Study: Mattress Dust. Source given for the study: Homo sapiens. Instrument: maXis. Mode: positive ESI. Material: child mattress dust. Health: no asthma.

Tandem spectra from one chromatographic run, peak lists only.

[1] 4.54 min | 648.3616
m/z = 648.360,133.086,645.351,166.091,144.076,155.106,177.113
Abund = 999,97,72,63,59,51,51

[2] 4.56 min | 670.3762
m/z = 670.374,133.085,144.074,166.090,667.853,177.110,188.103
Abund = 999,53,47,41,39,37,36

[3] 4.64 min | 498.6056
m/z = 498.605,496.934,144.076,496.603,188.103,177.112,133.085,145.017,166.087
Abund = 999,485,445,395,306,272,229,144,139

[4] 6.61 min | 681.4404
m/z = 681.439,679.454
Abund = 999,15

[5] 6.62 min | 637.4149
m/z = 637.412,637.279
Abund = 999,25

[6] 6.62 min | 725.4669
m/z = 725.464
Abund = 999

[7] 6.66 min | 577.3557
m/z = 577.356,433.241
Abund = 999,114

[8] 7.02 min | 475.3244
m/z = 475.321,405.164
Abund = 999,43

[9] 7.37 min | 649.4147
m/z = 649.411,647.432
Abund = 999,78

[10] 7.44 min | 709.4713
m/z = 709.470
Abund = 999

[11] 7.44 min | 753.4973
m/z = 753.495,133.086
Abund = 999,18

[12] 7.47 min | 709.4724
m/z = 709.470,399.176,411.171
Abund = 999,29,15

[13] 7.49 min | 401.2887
m/z = 401.289,296.294,297.297,298.299
Abund = 999,251,49,8

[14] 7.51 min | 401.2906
m/z = 401.289,296.294,297.297,298.300
Abund = 999,326,84,10

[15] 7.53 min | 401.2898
m/z = 401.288,296.294,297.297,298.300,399.179
Abund = 999,248,68,11,10

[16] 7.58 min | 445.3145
m/z = 445.314,443.204,142.939,383.153,365.150,401.166,363.254,437.180,402.161
Abund = 999,149,33,13,11,8,7,6,6

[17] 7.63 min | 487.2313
m/z = 487.230,419.178,437.186,365.145,383.155,401.163,142.938,420.176,367.281,384.159,407.275,366.148,484.847,383.282
Abund = 999,209,176,125,115,86,83,49,47,43,42,38,27,22

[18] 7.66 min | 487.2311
m/z = 487.229,419.176,383.156,365.145,142.939,401.168,437.188,384.159,484.846,367.278,420.176,402.166,366.146,438.197
Abund = 999,345,221,176,163,148,100,97,82,74,74,64,59,57

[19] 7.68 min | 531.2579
m/z = 531.257,411.307,142.939,412.308,451.301,452.303
Abund = 999,97,78,67,61,38

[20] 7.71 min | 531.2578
m/z = 531.255,411.307,451.302,142.936,412.313
Abund = 999,57,56,35,31

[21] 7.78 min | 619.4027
m/z = 619.402,447.252
Abund = 999,69

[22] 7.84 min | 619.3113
m/z = 619.310,499.357,500.366,539.353,617.428,239.084
Abund = 999,54,21,15,14,10

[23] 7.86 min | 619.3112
m/z = 619.309,499.362,500.366,539.350,617.366,447.256,617.429,239.087,540.357,133.084
Abund = 999,72,24,18,16,14,13,12,12,11

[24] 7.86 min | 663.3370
m/z = 663.335,543.381,544.393,661.460,661.403,583.380,339.162
Abund = 999,41,15,14,14,13,11

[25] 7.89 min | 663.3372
m/z = 663.337,543.380,661.397
Abund = 999,74,39

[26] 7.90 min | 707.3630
m/z = 707.360,705.412,587.409
Abund = 999,44,36

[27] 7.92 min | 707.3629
m/z = 707.359,607.423,587.401,208.135
Abund = 999,54,43,43

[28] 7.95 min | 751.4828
m/z = 751.477,228.207
Abund = 999,21

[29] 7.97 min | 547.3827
m/z = 547.379
Abund = 999

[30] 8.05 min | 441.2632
m/z = 441.264,308.290,227.202,438.759
Abund = 999,624,442,416

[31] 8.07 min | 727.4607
m/z = 727.459,641.359
Abund = 999,32

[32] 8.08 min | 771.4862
m/z = 771.487
Abund = 999

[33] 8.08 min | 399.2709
m/z = 399.272,283.263
Abund = 999,326

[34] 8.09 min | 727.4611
m/z = 727.461
Abund = 999

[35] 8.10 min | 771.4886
m/z = 771.486,133.087
Abund = 999,19

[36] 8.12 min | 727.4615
m/z = 727.460
Abund = 999

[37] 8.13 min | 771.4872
m/z = 771.486,767.999
Abund = 999,41

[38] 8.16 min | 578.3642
m/z = 578.362,575.385,133.085,144.076,576.364,576.400
Abund = 999,138,55,52,52,51

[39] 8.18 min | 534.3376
m/z = 534.337,532.336,177.112,532.388,531.830,531.374,133.085,531.337,166.089,377.211
Abund = 999,44,42,31,30,30,26,24,23,20

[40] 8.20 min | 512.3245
m/z = 512.324,509.328,133.087,385.174,333.187,177.112,377.212,510.334,509.814
Abund = 999,76,45,41,33,30,28,28,25

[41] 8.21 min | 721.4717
m/z = 721.469,719.492,177.111,228.202,133.085
Abund = 999,37,28,27,19

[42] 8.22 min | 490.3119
m/z = 490.308,487.806,177.109,333.185,487.363,144.076,399.265,488.364,133.086,487.310,488.299,289.158
Abund = 999,51,48,45,43,37,36,32,30,30,29,29

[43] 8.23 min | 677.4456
m/z = 677.444,291.226,675.445,228.199,227.200,335.260,247.205
Abund = 999,15,14,14,11,10,10

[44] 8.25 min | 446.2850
m/z = 446.284,443.779,443.333,444.330,133.086
Abund = 999,67,66,63,42

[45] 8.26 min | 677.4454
m/z = 677.444,247.202,165.091,291.231,177.113,675.443
Abund = 999,48,46,37,30,27

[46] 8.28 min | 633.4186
m/z = 633.418,291.230,631.392,292.233,335.254
Abund = 999,34,23,21,16

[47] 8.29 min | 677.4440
m/z = 677.443,247.212,291.231
Abund = 999,26,25

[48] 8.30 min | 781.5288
m/z = 781.527
Abund = 999

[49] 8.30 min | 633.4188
m/z = 633.419,247.207,631.724,133.085
Abund = 999,41,38,27

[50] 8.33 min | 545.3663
m/z = 545.364,133.090,165.089,209.115,177.110,543.375
Abund = 999,27,26,20,19,19

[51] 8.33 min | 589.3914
m/z = 589.391,385.181,383.183
Abund = 999,33,25

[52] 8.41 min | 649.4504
m/z = 649.448,646.405
Abund = 999,23

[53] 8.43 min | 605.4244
m/z = 605.421
Abund = 999

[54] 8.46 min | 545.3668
m/z = 545.365,345.188,346.193,347.192
Abund = 999,187,34,13

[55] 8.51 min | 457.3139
m/z = 457.312,257.136,326.306,258.134
Abund = 999,282,47,36

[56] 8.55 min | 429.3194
m/z = 429.317,427.208,324.321,142.938,325.324
Abund = 999,162,67,45,12

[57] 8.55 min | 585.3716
m/z = 585.369,582.867
Abund = 999,128

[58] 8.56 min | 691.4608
m/z = 691.458,427.210
Abund = 999,32

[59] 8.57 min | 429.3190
m/z = 429.316,427.204,142.938,324.322,311.293,325.329
Abund = 999,185,58,46,28,17

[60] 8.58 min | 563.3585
m/z = 563.356,561.394,427.211,177.113,166.094,333.187
Abund = 999,265,103,56,54,53

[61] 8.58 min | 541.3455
m/z = 541.342,144.078,538.841,333.194,539.338
Abund = 999,32,31,26,22

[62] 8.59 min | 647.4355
m/z = 647.432,133.085
Abund = 999,32

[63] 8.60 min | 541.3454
m/z = 541.343,144.077,340.319,341.326,133.086,538.318,538.825,177.111
Abund = 999,57,47,47,40,39,39,38

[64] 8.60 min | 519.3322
m/z = 519.331,517.368,133.087,516.820,144.077,377.217,162.989,289.164,233.069
Abund = 999,244,67,58,49,47,37,32,27

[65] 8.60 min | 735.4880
m/z = 735.486,535.311
Abund = 999,44

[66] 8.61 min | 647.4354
m/z = 647.433
Abund = 999

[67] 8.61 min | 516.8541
m/z = 144.077,133.086,177.114,333.184,377.212,494.312,289.162
Abund = 999,850,845,845,696,574,538

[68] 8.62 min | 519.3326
m/z = 519.331,517.372,188.105,333.185,162.991,377.211,289.159,144.078,516.327,516.822
Abund = 999,152,41,37,36,34,33,29,25,23

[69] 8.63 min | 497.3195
m/z = 497.317,133.087,494.810,377.212,289.165,166.088,144.074,421.239,277.098
Abund = 999,45,42,39,29,27,25,22,21

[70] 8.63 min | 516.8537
m/z = 166.090,429.200,133.087,221.137,177.112
Abund = 999,759,735,651,514

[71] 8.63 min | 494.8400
m/z = 144.077,133.087,177.112,333.190,377.218,166.084,289.158,427.205
Abund = 999,886,471,442,437,329,290,285

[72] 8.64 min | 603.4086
m/z = 603.406
Abund = 999

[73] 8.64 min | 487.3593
m/z = 487.359,485.375,333.183
Abund = 999,49,42

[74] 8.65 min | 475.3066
m/z = 475.304,473.339,472.789,473.239,472.229,333.183,375.198,177.104,133.083,311.292,472.295
Abund = 999,146,57,47,43,43,42,42,41,35,35

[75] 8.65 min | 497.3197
m/z = 497.317,494.807,494.311,144.075,377.209
Abund = 999,65,59,55,44

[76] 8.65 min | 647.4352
m/z = 647.432,447.257,448.260,227.203
Abund = 999,73,15,10

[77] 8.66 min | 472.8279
m/z = 471.233,142.939,311.292,144.077,166.086,177.112,391.273,377.210,133.088,333.188,392.280,233.069,144.934
Abund = 999,184,106,83,80,66,65,54,48,46,44,41,36

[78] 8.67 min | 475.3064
m/z = 475.304,473.343,312.295,473.233,472.294,473.298,177.112,472.246,472.791,311.293,289.163,133.090,463.256,437.231
Abund = 999,207,90,78,69,66,64,62,55,50,40,37,37,36

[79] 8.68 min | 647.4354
m/z = 647.433,447.256,448.259
Abund = 999,64,24

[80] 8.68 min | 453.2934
m/z = 453.293,369.297,133.086,450.779,371.305
Abund = 999,111,84,63,57

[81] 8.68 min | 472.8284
m/z = 471.234,142.938,311.294,333.193,391.275,144.076
Abund = 999,78,57,52,52,31

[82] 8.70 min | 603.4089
m/z = 603.408,403.230,404.234,471.240,361.183
Abund = 999,125,33,11,11

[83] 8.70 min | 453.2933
m/z = 453.292,370.295,333.190
Abund = 999,139,91

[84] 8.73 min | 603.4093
m/z = 603.407,403.229,404.232
Abund = 999,123,31

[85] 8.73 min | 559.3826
m/z = 559.381,359.204,360.208,317.157,257.135
Abund = 999,172,30,10,9

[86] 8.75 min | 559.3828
m/z = 559.381,359.203,360.209,177.112
Abund = 999,150,35,15

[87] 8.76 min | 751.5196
m/z = 751.516,749.503
Abund = 999,15

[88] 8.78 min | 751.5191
m/z = 751.516,749.507,509.254
Abund = 999,15,9

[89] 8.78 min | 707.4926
m/z = 707.490,704.791
Abund = 999,9

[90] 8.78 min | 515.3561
m/z = 515.354,315.177,142.937,316.179,395.312,435.296,393.163,447.202,396.315
Abund = 999,180,48,37,36,24,23,19,19

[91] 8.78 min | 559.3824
m/z = 559.380,359.204,516.264
Abund = 999,122,46
